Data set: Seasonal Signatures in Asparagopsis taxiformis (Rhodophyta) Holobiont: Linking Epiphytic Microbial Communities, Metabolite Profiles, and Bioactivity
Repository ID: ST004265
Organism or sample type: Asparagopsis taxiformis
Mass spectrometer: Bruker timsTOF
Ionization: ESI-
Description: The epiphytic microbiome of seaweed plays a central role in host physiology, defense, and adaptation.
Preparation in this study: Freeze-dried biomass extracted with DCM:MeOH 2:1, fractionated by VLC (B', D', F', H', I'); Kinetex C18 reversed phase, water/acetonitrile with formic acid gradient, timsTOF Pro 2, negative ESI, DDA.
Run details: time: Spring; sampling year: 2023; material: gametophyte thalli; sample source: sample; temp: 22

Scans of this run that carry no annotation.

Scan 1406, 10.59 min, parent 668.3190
| m/z | rel. int. |
|---|---|
| 312.2899 | 920 |
| 533.3572 | 744 |
| 604.4523 | 979 |
| 621.4835 | 999 |

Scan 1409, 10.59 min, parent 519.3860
| m/z | rel. int. |
|---|---|
| 191.0719 | 72 |
| 473.3858 | 999 |
| 474.3878 | 316 |
| 475.3919 | 102 |

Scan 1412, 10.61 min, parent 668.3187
| m/z | rel. int. |
|---|---|
| 313.2940 | 999 |

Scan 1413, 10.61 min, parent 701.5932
| m/z | rel. int. |
|---|---|
| 126.9046 | 70 |
| 305.0048 | 76 |
| 312.2912 | 363 |
| 313.2932 | 80 |
| 349.1036 | 53 |
| 476.2728 | 70 |
| 516.2922 | 82 |
| 616.2852 | 71 |
| 641.5715 | 999 |
| 642.5789 | 456 |
| 642.6226 | 49 |
| 643.5709 | 227 |

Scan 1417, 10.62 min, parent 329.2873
| m/z | rel. int. |
|---|---|
| 283.2678 | 38 |
| 311.2789 | 88 |
| 312.2762 | 25 |
| 313.2565 | 39 |
| 329.2889 | 999 |

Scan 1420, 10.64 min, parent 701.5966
| m/z | rel. int. |
|---|---|
| 293.1771 | 38 |
| 312.2852 | 81 |
| 312.2926 | 117 |
| 312.3181 | 36 |
| 313.2964 | 45 |
| 437.5290 | 34 |
| 476.2740 | 63 |
| 477.2874 | 46 |
| 496.2944 | 35 |
| 641.5729 | 999 |
| 642.5752 | 544 |
| 643.5710 | 85 |

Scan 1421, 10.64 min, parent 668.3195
| m/z | rel. int. |
|---|---|
| 126.9056 | 692 |
| 312.2809 | 551 |
| 339.3262 | 602 |
| 533.3585 | 999 |
| 620.4799 | 487 |
| 620.5001 | 602 |

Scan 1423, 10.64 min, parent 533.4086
| m/z | rel. int. |
|---|---|
| 473.3869 | 999 |
| 474.3893 | 357 |
| 475.3887 | 50 |

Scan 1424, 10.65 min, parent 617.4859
| m/z | rel. int. |
|---|---|
| 363.1855 | 999 |
| 364.1871 | 170 |
| 365.1807 | 117 |
| 365.2350 | 91 |
| 531.3721 | 750 |
| 532.3724 | 272 |
| 533.3704 | 163 |
| 601.4531 | 691 |
| 602.4539 | 342 |
| 603.4603 | 184 |
| 617.4870 | 359 |

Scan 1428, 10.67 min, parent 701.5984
| m/z | rel. int. |
|---|---|
| 227.2045 | 44 |
| 312.2948 | 175 |
| 313.2893 | 40 |
| 476.2736 | 43 |
| 496.2809 | 52 |
| 641.5732 | 999 |
| 642.5750 | 664 |
| 643.5625 | 97 |
| 643.5842 | 93 |

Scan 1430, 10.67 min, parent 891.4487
| m/z | rel. int. |
|---|---|
| 126.9042 | 999 |
| 891.4502 | 545 |

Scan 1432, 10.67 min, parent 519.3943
| m/z | rel. int. |
|---|---|
| 219.0886 | 51 |
| 424.4297 | 50 |
| 473.3857 | 999 |
| 474.3883 | 460 |
| 475.3672 | 68 |
| 475.3832 | 91 |

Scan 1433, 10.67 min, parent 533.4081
| m/z | rel. int. |
|---|---|
| 126.9065 | 51 |
| 473.3865 | 999 |
| 474.3884 | 478 |
| 475.3877 | 101 |

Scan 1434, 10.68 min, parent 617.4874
| m/z | rel. int. |
|---|---|
| 363.1856 | 860 |
| 364.1859 | 172 |
| 531.3456 | 101 |
| 531.3737 | 716 |
| 532.3624 | 217 |
| 532.3781 | 335 |
| 533.3777 | 139 |
| 600.4763 | 104 |
| 601.4517 | 999 |
| 602.4532 | 306 |
| 603.4498 | 141 |
| 617.4848 | 478 |

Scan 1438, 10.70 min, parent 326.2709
| m/z | rel. int. |
|---|---|
| 325.1853 | 999 |

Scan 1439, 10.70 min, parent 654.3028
| m/z | rel. int. |
|---|---|
| 112.9857 | 999 |
| 126.9059 | 96 |
| 162.9808 | 231 |
| 312.2904 | 117 |
| 397.1300 | 114 |

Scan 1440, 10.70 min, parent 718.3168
| m/z | rel. int. |
|---|---|
| 126.9059 | 228 |
| 282.2816 | 163 |
| 312.2905 | 999 |
| 313.2942 | 204 |
| 314.2964 | 150 |
| 423.0323 | 133 |

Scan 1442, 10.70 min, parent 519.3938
| m/z | rel. int. |
|---|---|
| 161.0993 | 94 |
| 473.3848 | 999 |
| 474.3894 | 394 |
| 475.3881 | 83 |

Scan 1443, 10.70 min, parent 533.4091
| m/z | rel. int. |
|---|---|
| 473.3865 | 999 |
| 474.3889 | 275 |
| 475.3877 | 69 |

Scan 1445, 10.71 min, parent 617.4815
| m/z | rel. int. |
|---|---|
| 126.9026 | 75 |
| 300.2828 | 105 |
| 322.3902 | 72 |
| 363.1839 | 777 |
| 363.2228 | 74 |
| 364.1856 | 160 |
| 365.1836 | 197 |
| 531.3740 | 723 |
| 532.3750 | 239 |
| 533.3674 | 158 |
| 601.4532 | 999 |
| 602.4550 | 248 |
| 617.4821 | 326 |

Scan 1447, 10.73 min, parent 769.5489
| m/z | rel. int. |
|---|---|
| 126.9055 | 999 |
| 255.2341 | 42 |
| 281.2501 | 74 |
| 294.1790 | 47 |
| 709.6504 | 57 |
| 767.4974 | 55 |
| 769.5496 | 933 |

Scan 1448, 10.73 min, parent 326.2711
| m/z | rel. int. |
|---|---|
| 325.1863 | 999 |

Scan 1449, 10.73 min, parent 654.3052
| m/z | rel. int. |
|---|---|
| 112.9857 | 999 |
| 118.9933 | 300 |
| 126.9063 | 61 |
| 162.9833 | 229 |
| 312.2911 | 112 |

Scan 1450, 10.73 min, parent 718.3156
| m/z | rel. int. |
|---|---|
| 126.9063 | 95 |
| 312.2921 | 999 |
| 313.2971 | 188 |

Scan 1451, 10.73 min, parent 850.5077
| m/z | rel. int. |
|---|---|
| 126.9054 | 999 |
| 317.2125 | 32 |
| 804.4984 | 48 |

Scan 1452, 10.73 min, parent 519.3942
| m/z | rel. int. |
|---|---|
| 473.3864 | 999 |
| 474.3898 | 326 |
| 475.3893 | 109 |

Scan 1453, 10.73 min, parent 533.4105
| m/z | rel. int. |
|---|---|
| 126.9044 | 47 |
| 473.3861 | 999 |
| 474.3865 | 388 |
| 475.3820 | 76 |

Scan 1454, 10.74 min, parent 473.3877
| m/z | rel. int. |
|---|---|
| 219.0907 | 99 |
| 386.3338 | 38 |
| 387.2802 | 43 |
| 457.3501 | 93 |
| 473.3862 | 999 |

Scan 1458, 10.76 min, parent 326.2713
| m/z | rel. int. |
|---|---|
| 282.2816 | 999 |

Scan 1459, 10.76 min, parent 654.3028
| m/z | rel. int. |
|---|---|
| 112.9845 | 259 |
| 118.9928 | 699 |
| 162.9831 | 999 |
| 312.2915 | 629 |
| 313.2939 | 126 |
| 410.2842 | 51 |
| 545.6064 | 73 |

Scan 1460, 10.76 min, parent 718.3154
| m/z | rel. int. |
|---|---|
| 312.2932 | 999 |
| 313.2973 | 312 |
| 670.6213 | 114 |

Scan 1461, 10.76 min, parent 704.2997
| m/z | rel. int. |
|---|---|
| 126.9037 | 128 |
| 291.0995 | 77 |
| 641.5712 | 113 |
| 642.5768 | 999 |
| 643.5790 | 496 |
| 644.5856 | 103 |

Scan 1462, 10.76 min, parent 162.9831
| m/z | rel. int. |
|---|---|
| 145.0323 | 999 |

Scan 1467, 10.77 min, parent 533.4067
| m/z | rel. int. |
|---|---|
| 473.3856 | 999 |
| 474.3888 | 393 |
| 475.3834 | 92 |

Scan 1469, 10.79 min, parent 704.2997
| m/z | rel. int. |
|---|---|
| 126.9041 | 125 |
| 641.5761 | 113 |
| 642.5787 | 999 |
| 643.5760 | 474 |
| 644.5770 | 269 |

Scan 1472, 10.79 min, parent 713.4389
| m/z | rel. int. |
|---|---|
| 126.9042 | 453 |
| 713.4407 | 999 |

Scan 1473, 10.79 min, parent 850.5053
| m/z | rel. int. |
|---|---|
| 126.9053 | 999 |
| 491.3192 | 35 |
| 804.5004 | 57 |

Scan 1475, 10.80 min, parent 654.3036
| m/z | rel. int. |
|---|---|
| 112.9849 | 74 |
| 118.9924 | 538 |
| 155.0147 | 55 |
| 162.8134 | 31 |
| 162.9824 | 999 |
| 163.9857 | 72 |
| 175.0182 | 45 |
| 312.2908 | 440 |
| 313.2946 | 108 |
| 314.2909 | 34 |

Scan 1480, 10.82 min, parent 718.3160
| m/z | rel. int. |
|---|---|
| 312.2921 | 999 |
| 313.2947 | 281 |
| 533.8529 | 38 |

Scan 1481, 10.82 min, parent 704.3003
| m/z | rel. int. |
|---|---|
| 236.9956 | 86 |
| 641.5724 | 150 |
| 642.5765 | 999 |
| 643.5736 | 340 |
| 644.5792 | 204 |
| 701.5323 | 114 |

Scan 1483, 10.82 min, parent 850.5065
| m/z | rel. int. |
|---|---|
| 126.9053 | 999 |
| 255.2350 | 55 |
| 491.3245 | 45 |
| 804.4944 | 35 |

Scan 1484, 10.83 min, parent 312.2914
| m/z | rel. int. |
|---|---|
| 311.2926 | 999 |

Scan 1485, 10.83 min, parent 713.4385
| m/z | rel. int. |
|---|---|
| 126.9032 | 190 |
| 299.0676 | 264 |
| 713.4387 | 999 |

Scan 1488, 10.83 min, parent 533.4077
| m/z | rel. int. |
|---|---|
| 473.3856 | 999 |
| 474.3890 | 322 |
| 475.3874 | 78 |

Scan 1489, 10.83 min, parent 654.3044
| m/z | rel. int. |
|---|---|
| 112.9851 | 80 |
| 118.9931 | 270 |
| 162.9822 | 999 |
| 312.2933 | 361 |
| 313.2919 | 78 |

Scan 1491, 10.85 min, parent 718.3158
| m/z | rel. int. |
|---|---|
| 312.2921 | 999 |
| 313.2941 | 181 |
| 716.5687 | 40 |

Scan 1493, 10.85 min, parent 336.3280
| m/z | rel. int. |
|---|---|
| 336.3290 | 999 |

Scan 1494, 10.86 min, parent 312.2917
| m/z | rel. int. |
|---|---|
| 264.2703 | 357 |
| 312.2937 | 999 |

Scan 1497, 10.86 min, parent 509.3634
| m/z | rel. int. |
|---|---|
| 509.2585 | 999 |

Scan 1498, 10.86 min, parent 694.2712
| m/z | rel. int. |
|---|---|
| 126.9062 | 999 |
| 218.8253 | 849 |
| 369.0804 | 666 |

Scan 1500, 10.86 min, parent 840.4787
| m/z | rel. int. |
|---|---|
| 126.9049 | 999 |
| 324.9549 | 37 |
| 492.3239 | 44 |
| 840.4803 | 172 |

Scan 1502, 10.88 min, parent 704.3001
| m/z | rel. int. |
|---|---|
| 126.9062 | 143 |
| 256.2635 | 127 |
| 312.2895 | 455 |
| 441.2771 | 106 |
| 641.5774 | 317 |
| 642.5754 | 999 |
| 643.5727 | 528 |
| 644.5765 | 211 |

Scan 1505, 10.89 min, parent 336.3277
| m/z | rel. int. |
|---|---|
| 277.1593 | 32 |
| 336.3271 | 999 |

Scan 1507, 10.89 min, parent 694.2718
| m/z | rel. int. |
|---|---|
| 314.0629 | 999 |

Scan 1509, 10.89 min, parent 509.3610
| m/z | rel. int. |
|---|---|
| 349.0534 | 850 |
| 433.2604 | 914 |
| 491.3563 | 999 |

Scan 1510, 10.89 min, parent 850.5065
| m/z | rel. int. |
|---|---|
| 126.9051 | 999 |
| 491.3210 | 32 |
| 804.4995 | 31 |

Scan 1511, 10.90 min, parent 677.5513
| m/z | rel. int. |
|---|---|
| 126.9060 | 999 |
| 617.4606 | 617 |
| 617.4861 | 568 |
| 618.4854 | 627 |

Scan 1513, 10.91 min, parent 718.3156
| m/z | rel. int. |
|---|---|
| 312.2921 | 999 |
| 313.2946 | 167 |

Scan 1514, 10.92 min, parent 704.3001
| m/z | rel. int. |
|---|---|
| 126.9058 | 372 |
| 253.0924 | 111 |
| 256.2657 | 160 |
| 273.1544 | 181 |
| 312.2908 | 996 |
| 313.2957 | 348 |
| 387.2769 | 104 |
| 638.1265 | 122 |
| 641.5733 | 188 |
| 642.5392 | 94 |
| 642.5745 | 999 |
| 643.5750 | 811 |
| 644.5661 | 136 |
| 644.5787 | 129 |

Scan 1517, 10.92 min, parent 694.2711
| m/z | rel. int. |
|---|---|
| 126.9052 | 999 |
